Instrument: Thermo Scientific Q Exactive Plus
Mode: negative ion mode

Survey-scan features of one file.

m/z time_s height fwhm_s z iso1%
189.8583 747 1.0e5 13 - -
417.0957 748 9.2e5 3 1 17
665.4274 748 1.6e5 3 - -
233.1037 748 1.4e5 3 - -
583.2926 748 1.1e5 8 - -
480.0912 748 1.0e5 2 - -
379.2105 749 1.8e5 3 - -
396.2390 749 1.7e5 3 - -
374.2186 749 1.2e5 2 - -
423.2752 749 9.9e4 5 1 28
481.3175 750 7.5e5 3 1 29
554.3490 750 5.1e5 3 1 40
454.2642 750 3.3e5 3 1 30
506.3491 750 2.6e5 3 1 31
520.3281 750 1.1e5 3 - -
395.2442 751 2.1e5 3 - -
749.4705 751 1.9e5 3 1 43
362.2917 751 4.6e5 3 1 22
327.0878 751 3.6e5 3 - -
381.2264 751 1.9e5 3 - -
121.0295 751 1.1e5 114 - -
414.2867 751 9.9e4 3 - -
839.4932 752 1.4e5 3 1 46
595.2896 752 1.2e5 3 - -
435.2756 752 1.0e5 3 - -
540.3370 752 4.2e5 3 1 35
759.3107 752 3.5e5 5 1 46
631.3856 752 2.8e5 3 1 43
405.3126 752 1.4e5 2 - -
207.9188 752 9.5e4 10 - -
583.2564 753 1.2e6 2 1 36
421.0907 753 1.6e5 3 - -
659.3465 753 9.1e4 3 - -
479.2474 754 2.0e5 5 1 26
811.4209 754 9.8e4 5 1 41
447.0835 754 2.5e5 3 - -
821.4935 754 1.5e5 3 1 47
481.3535 755 2.6e5 2 1 32
443.0885 755 1.1e6 4 1 15
507.1013 755 8.2e5 3 1 18
537.3256 755 6.9e5 3 1 37
805.5831 755 6.4e5 3 - -
513.2892 755 6.1e5 3 1 32
425.1182 755 5.8e5 3 1 13
537.2159 755 5.4e5 3 1 31
476.3015 755 5.3e5 3 1 33
551.3049 755 5.2e5 3 1 29
511.0959 755 4.2e5 3 1 11
506.0843 755 3.1e5 3 - -
570.0966 755 2.9e5 3 - -
415.3178 755 2.7e5 3 1 26
528.1054 755 2.1e5 3 1 17
309.2073 755 2.1e5 3 1 20
527.2602 755 1.7e5 3 - -
498.2835 755 1.4e5 3 1 24
550.1071 755 1.3e5 3 - -
721.3651 755 1.2e5 3 - -
605.2032 755 1.0e5 3 - -
494.2950 755 1.0e5 5 - -
433.0903 755 9.9e4 3 - -
543.2574 755 8.9e4 4 - -
905.5427 756 1.1e6 3 1 51
385.0929 756 8.2e5 2 1 24
693.4218 756 2.8e5 3 1 42
467.3003 756 1.3e5 3 - -
449.2910 756 1.2e5 4 - -
487.3432 756 8.9e4 3 - -
420.2506 757 7.2e5 4 1 23
506.3487 757 3.9e5 3 1 34
511.3279 757 3.3e5 4 1 30
287.2229 757 2.8e5 5 1 17
389.2696 757 2.7e5 3 - -
468.2368 757 2.2e5 3 1 23
463.3066 757 1.3e5 3 1 25
493.3175 757 1.1e5 27 - -
343.2127 757 1.1e5 3 - -
345.2106 757 1.0e5 5 - -
374.2449 758 1.3e5 3 - -
481.1081 759 7.6e5 3 1 17
339.0876 759 1.9e5 3 - -
718.4177 759 3.7e5 3 1 43
467.2477 759 2.7e5 3 1 24
269.0823 759 1.7e5 3 - -
459.2968 759 1.5e5 3 - -
747.3946 759 1.5e5 3 - -
696.3967 759 1.5e5 3 1 34
617.2949 759 1.1e5 6 1 26
425.1493 760 9.7e5 3 1 23
464.1600 760 7.4e5 3 1 28
431.1844 760 4.5e5 3 - -
651.3758 760 3.1e5 3 1 39
361.1330 760 2.8e5 3 1 18
470.1953 760 2.2e5 3 - -
442.1394 760 2.0e5 3 - -
812.2298 760 1.5e5 3 - -
379.1438 760 1.4e5 3 - -
493.1368 760 9.9e4 3 - -
424.2471 761 3.6e5 3 1 20
195.1393 761 2.8e5 3 - -
562.3154 761 1.6e5 3 - -
481.2635 761 1.5e5 5 1 27
475.1977 761 1.1e5 3 - -
307.1167 761 9.7e4 3 - -
451.0651 761 9.0e4 2 - -
349.1660 761 3.2e5 3 1 17
425.1184 762 4.4e5 3 - -
721.3656 762 2.0e5 3 - -
643.4275 762 1.2e5 7 1 36
625.3960 762 1.0e5 3 - -
464.1294 762 9.3e4 3 - -
593.2733 762 4.2e5 3 1 31
571.1139 762 4.0e5 3 1 21
693.4220 762 3.8e5 3 1 40
512.3014 762 3.5e5 3 1 25
319.1916 762 1.2e5 3 - -
482.2525 762 1.1e5 3 - -
487.3430 762 1.0e5 3 - -
190.9286 763 1.1e6 39 1 3
445.2837 763 5.3e5 3 1 24
481.1079 763 4.8e5 3 1 17
595.3489 763 3.8e5 3 1 31
84.9907 763 3.3e5 23 - -
287.2229 763 2.7e5 3 - -
383.3279 763 2.1e5 3 - -
660.4175 763 1.9e5 3 1 32
129.9758 763 1.6e5 23 - -
575.1086 763 1.4e5 3 - -
461.1017 763 1.4e5 3 - -
271.1917 763 1.4e5 3 - -
102.9488 763 1.3e5 39 - -
787.4200 763 1.0e5 4 1 42
248.9608 763 1.0e5 21 - -
566.1244 763 1.0e5 3 - -
498.2134 764 1.1e6 3 1 31
449.1737 764 9.7e5 3 1 25
146.9387 764 6.1e5 39 - -
384.2757 764 4.0e5 6 1 24
476.1925 764 3.6e5 3 1 25
511.0960 764 3.1e5 6 1 17
84.0077 764 3.0e5 4 - -
423.2867 764 2.6e5 3 1 26
550.1072 764 2.2e5 2 - -
401.2657 764 2.1e5 3 1 24
485.1028 764 2.0e5 3 - -
637.4320 764 1.4e5 3 1 36
280.1246 764 1.0e5 39 - -
345.2105 764 1.0e5 3 - -
497.3713 764 9.7e4 3 - -
456.2787 764 9.5e4 3 - -
554.1248 764 9.5e4 3 - -
785.1951 764 9.3e4 4 1 42
528.0865 764 9.2e4 3 - -
423.2522 764 8.9e4 30 - -
84.0091 765 7.8e5 4 - -
420.2368 765 7.3e5 3 1 21
349.2151 765 4.8e5 3 - -
413.1632 765 3.6e5 3 1 22
631.3849 765 2.5e5 3 1 52
416.3017 765 2.0e5 2 - -
449.2132 765 1.6e5 2 1 22
351.2117 765 1.5e5 3 - -
570.0966 765 1.4e5 5 - -
534.3435 765 1.3e5 4 - -
427.2312 765 1.2e5 3 - -
285.2072 765 1.2e5 5 - -
80.0118 765 1.2e5 6 - -
271.0615 765 1.1e5 3 - -
470.3599 765 1.1e5 3 - -
496.3363 765 1.0e5 6 - -
101.9809 765 1.1e6 19 - -
489.1304 765 8.8e5 2 1 19
124.0016 765 5.7e5 18 1 4
549.2894 765 4.3e5 7 1 37
528.1414 765 3.3e5 2 - -
293.1757 765 2.6e5 4 1 21
506.1206 765 1.8e5 2 - -
481.3535 765 1.6e5 3 - -
345.0317 765 1.4e5 2 - -
327.1814 765 1.1e5 2 - -
769.4230 765 9.4e4 2 - -
545.1205 766 5.7e5 3 1 21
191.0076 766 2.9e5 20 1 7
168.9868 766 2.4e5 22 - -
224.0929 766 2.1e5 3 - -
411.3341 766 1.6e5 2 - -
438.2624 766 1.1e5 2 - -
829.2226 767 2.3e5 5 1 40
393.2496 767 1.5e5 3 - -
331.1917 767 1.4e5 5 - -
550.2483 767 1.2e5 3 - -
407.3280 768 5.6e5 2 1 24
341.1031 768 3.8e5 2 1 20
215.1653 768 3.2e5 3 - -
763.1500 768 1.6e5 3 - -
583.2566 769 1.0e5 3 1 35
573.1816 769 9.6e4 5 1 32
467.3376 769 9.1e4 3 - -
487.3433 770 2.9e5 2 1 27
494.2529 770 1.6e5 6 1 21
528.1417 770 6.0e5 2 1 20
540.2642 770 3.9e5 4 1 33
506.1210 770 3.5e5 2 1 17
266.1037 770 1.8e5 2 - -
557.1181 770 1.4e5 2 - -
401.2659 770 1.1e5 2 - -
525.1143 770 1.0e5 3 - -
637.3960 770 9.1e4 6 1 34
571.1138 771 5.8e5 5 1 18
639.4117 771 3.3e5 3 1 36
575.1088 771 2.9e5 5 1 18
569.2735 771 2.8e5 3 1 24
345.2107 771 2.7e5 3 - -
389.2697 771 2.5e5 3 - -
497.2947 771 2.0e5 4 1 26
614.1195 771 1.2e5 5 - -
457.2577 771 1.1e5 3 - -
433.2961 771 9.0e4 3 - -
482.2527 772 5.5e5 3 1 24
450.2627 772 2.0e5 5 1 24
549.1160 772 1.8e5 3 - -
300.1243 772 1.4e5 3 - -
155.8743 772 1.4e5 31 - -
463.3068 772 9.1e4 3 1 34
591.3541 773 4.5e5 3 1 32
759.4548 773 3.2e5 3 1 40
776.4067 773 2.0e5 5 1 41
442.3176 773 1.4e5 3 - -
437.3499 773 1.0e5 3 - -
438.2628 774 6.0e5 4 1 22
875.2552 774 1.7e5 3 - -
811.4209 774 1.4e5 5 1 41
192.9290 774 1.3e5 33 - -
449.3275 774 9.4e5 3 1 29
495.3331 774 9.0e5 3 1 30
463.1118 774 1.5e5 5 1 22
762.4145 774 1.5e5 3 - -
517.3155 774 1.3e5 3 - -
783.4405 774 1.3e5 2 - -
507.1016 774 1.2e5 5 - -
791.3914 774 1.1e5 3 - -
534.3438 774 9.2e4 3 - -
609.1334 775 2.4e5 3 1 24
263.1656 775 8.9e4 3 - -
505.1144 776 3.5e5 3 - -
563.1197 776 3.0e5 2 1 34
398.2663 776 2.1e5 3 - -
639.4117 776 1.8e5 4 - -
401.1820 776 1.2e5 2 - -
180.9736 776 9.2e4 22 - -
635.1262 776 4.0e5 5 1 23
185.9497 776 2.1e5 32 - -
665.4271 776 1.6e5 3 1 44
732.3967 776 1.4e5 3 - -
326.9034 776 1.2e5 22 - -
151.9966 776 1.1e5 22 - -
715.3680 776 1.0e5 3 - -
669.3615 776 9.9e4 2 - -
592.1541 777 8.1e5 2 1 22
383.3281 777 6.6e5 3 - -
570.1334 777 4.8e5 2 1 20
258.9160 777 1.7e5 32 - -
621.1305 777 1.3e5 2 - -
286.1849 777 1.0e5 2 - -
253.9373 777 9.9e4 14 - -
631.3853 778 3.9e5 3 1 43
613.1279 778 1.1e5 2 - -
309.2072 778 1.6e5 3 - -
701.4694 778 1.1e5 8 - -
564.3306 779 6.5e5 3 - -
653.1517 779 5.1e5 3 - -
830.5788 779 5.1e5 2 - -
87.2895 780 1.1e6 2 - -
623.3795 780 1.0e6 3 1 35
511.3040 780 1.0e6 5 1 34
455.2415 780 5.4e5 7 - -
97.4400 780 4.6e5 2 - -
595.2893 780 4.5e5 3 1 44
491.2098 780 4.4e5 3 1 27
578.2178 780 4.0e5 4 - -
109.3239 780 3.6e5 3 - -
187.9418 780 3.6e5 4 - -
673.1439 780 3.4e5 3 - -
89.5091 780 3.3e5 3 - -
927.6553 780 3.1e5 2 1 65
117.9286 780 3.0e5 6 - -
195.8961 780 2.9e5 3 - -
571.1137 780 2.7e5 6 1 32
883.5540 780 2.6e5 5 1 55
483.2727 780 2.5e5 5 1 23
528.1415 780 2.1e5 3 - -
325.1842 780 2.1e5 6 - -
87.4010 780 2.0e5 2 - -
437.5929 780 1.8e5 2 - -
714.5076 780 1.8e5 4 - -
436.9969 780 1.7e5 4 - -
285.2071 780 1.7e5 3 - -
232.9315 780 1.6e5 4 - -
513.2892 780 1.5e5 6 - -
523.3643 780 1.5e5 6 - -
506.1201 780 1.4e5 4 - -
614.3300 780 1.3e5 3 - -
89.5075 780 1.2e5 3 - -
521.3491 780 1.1e5 4 - -
796.5558 780 1.1e5 6 - -
924.5601 780 1.1e5 4 1 67
509.2551 780 9.2e4 5 - -
641.1232 780 9.1e4 4 - -
118.9267 780 8.9e4 5 - -
84.0090 780 9.6e5 10 - -
699.1377 780 3.9e5 4 1 26
797.4548 780 3.2e5 3 - -
84.0076 780 2.6e5 7 - -
554.2796 780 2.4e5 3 - -
409.2962 780 2.3e5 5 - -
109.5749 780 9.9e4 4 - -
827.6644 781 1.1e6 2 1 56
595.3851 781 6.4e5 3 - -
497.2942 781 4.8e5 5 - -
557.2733 781 4.1e5 4 - -
609.1325 781 2.5e5 5 1 31
825.4887 781 1.7e5 3 - -
80.3779 781 1.3e5 2 - -
762.4153 781 1.3e5 3 - -
405.2648 781 1.2e5 5 - -
718.4599 781 1.1e5 6 - -
497.3477 781 8.9e4 5 - -
449.2674 781 8.9e4 5 - -
656.1664 782 9.6e5 3 1 22
537.2158 782 5.1e5 7 1 34
634.1458 782 4.9e5 3 - -
498.3435 782 3.2e5 2 - -
469.1075 782 2.9e5 3 - -
520.3645 782 2.3e5 2 - -
575.1081 782 1.3e5 4 - -
677.1395 782 1.3e5 2 - -
873.5974 782 8.9e4 5 - -
449.2432 782 8.9e4 6 - -
146.9659 783 6.7e5 3 - -
868.6210 783 3.9e5 2 1 51
498.2829 783 3.5e5 5 1 27
527.2602 783 2.8e5 6 - -
476.2640 783 2.5e5 3 - -
703.1325 783 1.6e5 3 - -
485.3273 783 1.5e5 2 - -
605.2027 783 1.0e5 6 - -
566.2706 783 8.9e4 3 - -
737.1572 784 2.4e5 5 - -
487.3270 784 1.7e5 3 - -
456.2447 784 1.3e5 7 - -
551.1274 784 1.2e5 7 - -
890.6031 784 1.1e5 3 - -
663.4109 784 3.5e5 4 1 51
635.1256 784 3.1e5 5 1 19
702.4216 784 2.5e5 3 1 42
685.3926 784 2.1e5 2 1 41
763.1726 784 2.0e5 4 1 31
1009.7369 784 1.7e5 3 - -
520.2678 784 1.6e5 4 - -
371.2550 784 1.6e5 2 - -
680.4027 784 9.4e4 3 - -
783.4395 784 8.9e4 3 - -
592.1534 785 7.0e5 3 1 18
632.3175 785 5.1e5 4 1 28
603.3411 785 4.3e5 4 1 34
910.6700 785 3.1e5 3 1 67
229.1445 785 2.2e5 5 - -
400.2703 785 2.0e5 3 - -
409.3433 785 1.4e5 3 - -
504.3068 785 1.4e5 3 1 45
384.2754 785 1.2e5 3 1 27
581.3210 785 1.2e5 4 - -
559.3120 785 1.1e5 3 - -
383.2415 785 9.8e4 3 - -
681.1673 786 9.2e5 4 1 22
595.3849 786 5.6e5 4 1 40
720.1783 786 3.9e5 4 1 31
146.9385 786 3.7e5 6 - -
313.0785 786 3.3e5 3 - -
995.6482 786 2.6e5 3 1 57
477.2459 786 2.5e5 4 - -
614.3307 786 2.5e5 4 1 25
953.6001 786 2.2e5 3 1 60
933.2424 786 1.7e5 3 1 43
544.2657 786 8.1e5 4 1 27
787.4194 786 5.4e5 5 1 43
583.2766 786 2.2e5 6 1 27
576.2031 786 2.1e5 5 1 31
519.1296 786 2.1e5 2 - -
389.2693 786 1.9e5 3 - -
698.1574 786 1.8e5 4 - -
612.2529 786 1.4e5 4 - -
649.4314 786 1.3e5 3 - -
738.3912 786 1.3e5 3 1 39
639.1207 786 1.2e5 4 - -
457.2572 786 1.1e5 2 - -
561.2557 786 9.0e4 6 1 25
572.1311 787 9.3e5 2 1 25
550.1105 787 5.3e5 2 - -
444.3330 787 4.3e5 3 1 31
255.2328 787 1.4e5 3 - -
